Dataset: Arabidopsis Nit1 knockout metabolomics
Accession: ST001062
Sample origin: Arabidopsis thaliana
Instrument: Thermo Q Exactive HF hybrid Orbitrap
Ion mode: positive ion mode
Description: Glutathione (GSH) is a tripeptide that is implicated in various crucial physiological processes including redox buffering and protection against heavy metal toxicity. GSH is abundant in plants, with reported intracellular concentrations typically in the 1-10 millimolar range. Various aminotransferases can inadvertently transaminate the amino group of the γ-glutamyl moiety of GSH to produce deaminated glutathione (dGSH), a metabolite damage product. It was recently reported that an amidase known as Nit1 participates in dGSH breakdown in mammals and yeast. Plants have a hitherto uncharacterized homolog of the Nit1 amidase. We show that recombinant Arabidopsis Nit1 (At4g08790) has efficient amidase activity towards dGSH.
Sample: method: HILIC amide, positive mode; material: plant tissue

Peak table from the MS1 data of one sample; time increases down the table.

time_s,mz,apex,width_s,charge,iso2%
322,474.2340,1.5e6,3,1,-
323,112.0758,1.2e6,10,-,-
323,174.1126,1.1e6,5,1,-
324,298.1500,8.7e6,5,1,2
324,88.0758,4.8e6,9,1,-
324,134.0812,8.3e6,3,1,-
324,81.0448,5.2e6,2,1,-
324,252.1088,3.5e6,2,-,-
324,232.1294,3.4e6,4,-,-
324,807.3452,2.7e6,3,-,-
324,520.3404,1.2e6,2,-,-
324,171.0765,1.1e6,3,-,-
324,191.0486,4.0e6,6,-,-
324,247.0749,3.2e6,4,1,-
324,496.3402,1.7e6,2,1,-
324,83.0605,1.1e6,30,-,-
326,363.0688,6.6e6,6,1,4
326,379.0429,6.2e6,6,1,6
326,531.1284,4.9e6,5,1,3
326,91.0543,2.9e6,2,-,-
326,703.1490,2.3e6,5,1,-
326,385.1245,2.1e6,6,1,-
326,261.1635,1.5e6,3,-,-
326,369.1180,1.1e6,4,-,-
326,138.0914,8.2e6,2,1,-
327,90.0914,5.2e6,2,-,-
327,174.0551,2.0e6,4,1,-
327,175.0391,7.0e6,5,1,-
327,89.5278,6.6e6,4,-,-
327,147.0441,5.6e6,5,1,-
327,85.1323,4.6e6,4,-,-
327,119.0493,3.9e6,5,-,-
327,499.1053,3.4e6,2,1,-
327,366.1776,2.2e6,6,1,-
327,234.1239,2.0e6,4,-,-
327,808.3473,1.5e6,3,-,-
327,482.0790,1.4e6,2,-,-
328,91.0543,3.7e6,3,1,-
328,340.0790,3.3e6,5,-,-
328,316.1392,1.4e6,6,-,-
